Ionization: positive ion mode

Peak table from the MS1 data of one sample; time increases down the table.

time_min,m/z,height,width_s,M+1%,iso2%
17.65,666.805,3.0e1,4,-,-
17.65,665.663,2.9e1,4,-,-
17.65,613.558,2.7e1,5,-,-
17.65,517.434,1.1e1,5,-,-
17.66,565.539,3.5e1,6,-,-
17.66,672.629,3.0e1,4,-,-
17.66,702.861,3.0e1,5,-,-
17.66,526.536,2.1e1,6,-,-
17.66,487.360,1.9e1,4,-,-
17.66,229.140,1.5e1,9,-,-
17.67,554.561,4.1e1,3,-,-
17.67,630.595,3.5e1,7,-,-
17.67,469.920,3.2e1,8,-,-
17.67,522.496,2.6e1,5,-,-
17.67,170.103,1.6e1,8,-,-
17.67,754.702,1.2e1,5,-,-
17.67,510.492,3.2e1,8,-,-
17.67,649.639,2.7e1,6,-,-
17.68,129.989,3.1e1,13,-,-
17.68,556.587,1.8e1,4,-,-
17.68,501.862,9.1e0,6,-,-
17.69,595.596,3.7e1,3,-,-
17.69,625.630,3.0e1,6,-,-
17.69,802.788,2.4e1,6,-,-
17.69,545.480,2.3e1,4,-,-
17.69,532.479,1.9e1,4,-,-
17.69,531.470,1.6e1,4,-,-
17.69,443.340,1.6e1,3,-,-
17.70,553.552,3.7e1,5,-,-
17.70,684.633,3.0e1,6,-,-
17.70,535.500,2.7e1,7,-,-
17.70,393.295,1.4e1,6,-,-
17.71,574.518,3.3e1,8,-,-
17.71,569.585,2.4e1,5,-,-
17.71,501.412,1.1e1,4,-,-
17.72,577.542,4.3e1,8,-,-
17.72,612.637,3.7e1,4,-,-
17.72,519.461,2.1e1,7,-,-
17.72,401.937,1.9e1,4,-,-
17.72,482.468,1.5e1,7,-,-
17.72,561.502,3.5e1,7,-,-
17.72,217.113,2.1e1,4,-,-
17.72,583.487,1.1e1,3,-,-
17.73,550.536,4.1e1,3,-,-
17.73,607.582,3.9e1,7,-,-
17.73,688.655,3.7e1,5,-,-
17.73,526.527,3.0e1,4,45,-
17.73,691.692,2.4e1,3,-,-
17.73,573.502,2.2e1,4,-,-
17.74,588.532,3.7e1,7,-,-
17.74,647.631,3.6e1,5,-,-
17.74,413.271,3.0e1,8,-,-
17.74,704.695,2.9e1,6,-,-
17.74,702.676,2.8e1,7,-,-
17.74,673.646,2.4e1,3,-,-
17.74,508.476,2.3e1,8,-,-
17.74,557.466,2.0e1,6,-,-
17.75,603.560,4.2e1,4,-,-
17.75,552.538,4.2e1,5,-,-
17.75,568.567,4.1e1,6,-,-
17.75,273.168,4.1e1,7,-,-
17.75,674.653,4.0e1,7,-,-
17.75,616.564,3.6e1,3,-,-
17.75,563.522,3.4e1,6,-,-
17.75,600.545,2.8e1,6,-,-
17.75,627.563,2.7e1,4,-,-
17.75,534.507,2.4e1,3,-,-
17.75,511.487,1.8e1,4,-,-
17.76,589.535,4.1e1,8,-,-
17.76,554.556,4.0e1,4,-,-
17.76,540.550,3.9e1,7,-,-
17.76,631.577,3.7e1,7,-,-
17.76,609.455,3.1e1,4,-,-
17.76,537.511,3.0e1,9,-,-
17.76,522.504,2.7e1,6,-,-
17.76,731.701,2.5e1,5,-,-
17.77,602.554,3.9e1,11,-,-
17.77,548.512,3.6e1,22,-,-
17.77,553.536,3.3e1,5,-,-
17.77,645.601,3.0e1,8,-,-
17.77,613.533,2.8e1,5,-,-
17.78,644.610,3.7e1,3,-,-
17.78,629.576,3.2e1,3,-,-
17.78,575.520,3.0e1,4,-,-
17.78,124.089,1.3e1,8,-,-
17.78,621.603,4.4e1,12,-,-
17.78,618.592,4.2e1,4,-,-
17.78,507.460,1.7e1,5,-,-
17.79,630.578,3.6e1,4,-,-
17.79,339.351,1.7e1,5,-,-
17.80,658.623,4.2e1,6,-,-
17.80,623.630,3.8e1,6,-,-
17.81,651.652,3.7e1,6,-,-
17.82,376.803,3.4e1,3,-,-
17.82,341.896,3.1e1,4,-,-
17.83,249.879,4.2e1,3,-,-
17.83,240.892,3.6e1,4,-,-
17.84,158.003,3.4e1,5,-,-
17.86,163.993,2.1e1,7,-,-
17.86,166.986,1.7e1,5,-,-
17.87,342.818,2.8e1,4,-,-
17.87,139.467,1.6e1,5,-,-
17.88,410.763,1.5e1,4,-,-
17.89,293.858,3.7e1,3,-,-
17.89,153.001,1.4e1,3,-,-
17.90,110.519,3.5e1,3,-,-
17.91,420.795,3.6e1,9,-,-
17.91,392.793,1.3e1,5,-,-
17.91,151.988,1.1e1,3,-,-
17.92,115.964,3.0e1,4,-,-
17.93,148.970,1.6e1,4,-,-
17.93,217.866,1.5e1,7,-,-
17.94,140.962,3.2e1,9,-,-
17.94,597.649,1.3e1,4,-,-
17.94,422.796,1.1e1,3,-,-
17.94,262.864,2.9e1,5,-,-
17.94,260.881,2.8e1,5,-,-
17.94,124.961,1.6e1,4,-,-
17.94,236.942,8.3e0,4,-,-
17.95,494.804,3.3e1,4,-,-
17.95,117.936,3.2e1,9,-,-
17.95,153.947,1.3e1,5,-,-
17.96,122.966,9.1e0,3,-,-
17.97,126.962,2.8e1,4,-,-
17.97,100.013,8.0e0,5,-,-
17.98,256.890,3.7e1,3,-,-
17.98,521.702,7.1e0,4,-,-
17.98,510.714,5.1e0,3,-,-
17.99,406.795,2.5e1,6,-,-
17.99,420.787,2.3e1,3,-,-
17.99,109.022,1.7e1,11,-,-
17.99,111.521,1.9e1,3,-,-
17.99,158.002,1.8e1,4,-,-
17.99,103.957,1.3e1,4,-,-
17.99,125.473,1.3e1,9,-,-
18.00,156.967,3.2e1,6,-,-
18.00,131.935,1.6e1,5,-,-
18.00,127.458,1.6e1,4,-,-
18.00,330.804,1.3e1,8,-,-
18.00,137.990,9.1e0,5,-,-
18.00,200.416,7.1e0,5,-,-
18.00,109.964,5.0e0,5,-,-
18.01,525.724,2.1e1,8,-,-
18.02,176.976,2.2e1,8,-,-
18.02,238.372,1.9e1,7,-,-
18.02,136.462,1.5e1,9,-,-
18.03,481.728,1.7e1,6,-,-
18.03,185.923,1.7e1,5,-,-
18.03,265.868,7.1e0,4,-,-
18.03,538.732,5.1e0,4,-,-
18.04,143.960,4.3e1,3,-,-
18.04,247.861,1.7e1,5,-,-
18.04,714.573,1.3e1,7,-,-
18.04,112.521,8.1e0,3,-,-
18.04,283.375,6.1e0,5,-,-
18.05,512.826,4.1e1,6,-,-
18.05,156.971,3.8e1,3,-,-
18.05,243.890,1.4e1,4,-,-
18.05,150.461,4.1e0,3,-,-
18.05,263.870,4.4e1,9,-,-
18.05,300.911,1.6e1,7,-,-
18.05,482.722,1.1e1,8,-,-
18.06,115.969,4.2e1,19,-,-
18.08,131.976,2.3e1,10,-,-
18.08,100.955,7.1e0,5,-,-
18.08,100.931,5.1e0,3,-,-
18.09,100.511,2.1e1,12,-,-
18.09,100.011,1.3e1,3,-,-
18.09,180.993,1.1e1,8,-,-
18.10,112.957,3.8e1,7,-,-
18.10,185.917,1.5e1,6,-,-
18.10,140.996,1.5e1,3,-,-
18.10,581.661,8.1e0,4,-,-
18.10,335.800,5.1e0,5,-,-
18.10,509.723,3.3e1,6,-,-
18.10,244.869,3.0e1,6,-,-
18.10,176.971,1.4e1,4,-,-
18.10,160.972,1.4e1,4,-,-
18.11,143.965,3.8e1,4,-,-
18.11,529.704,5.1e0,4,-,-
18.12,256.894,2.7e1,5,-,-
18.13,263.867,4.3e1,8,-,-
18.13,199.993,8.1e0,6,-,-
18.13,148.472,7.1e0,5,-,-
18.13,234.864,5.1e0,3,-,-
18.14,112.961,2.7e1,8,-,-
18.14,336.845,7.1e0,3,-,-
18.15,304.894,3.8e1,7,-,-
18.15,241.889,3.2e1,4,-,-
18.16,256.890,2.7e1,6,-,-
18.16,305.902,2.1e1,9,-,-
18.16,160.969,1.4e1,4,-,-
18.16,131.931,1.2e1,7,-,-
18.16,257.902,9.0e0,4,-,-
18.17,244.873,2.5e1,5,-,-
18.17,275.888,2.5e1,4,-,-
18.17,149.954,1.8e1,8,-,-
18.17,236.935,7.0e0,5,-,-
18.18,125.969,1.0e1,6,-,-
18.18,109.968,5.1e0,8,-,-
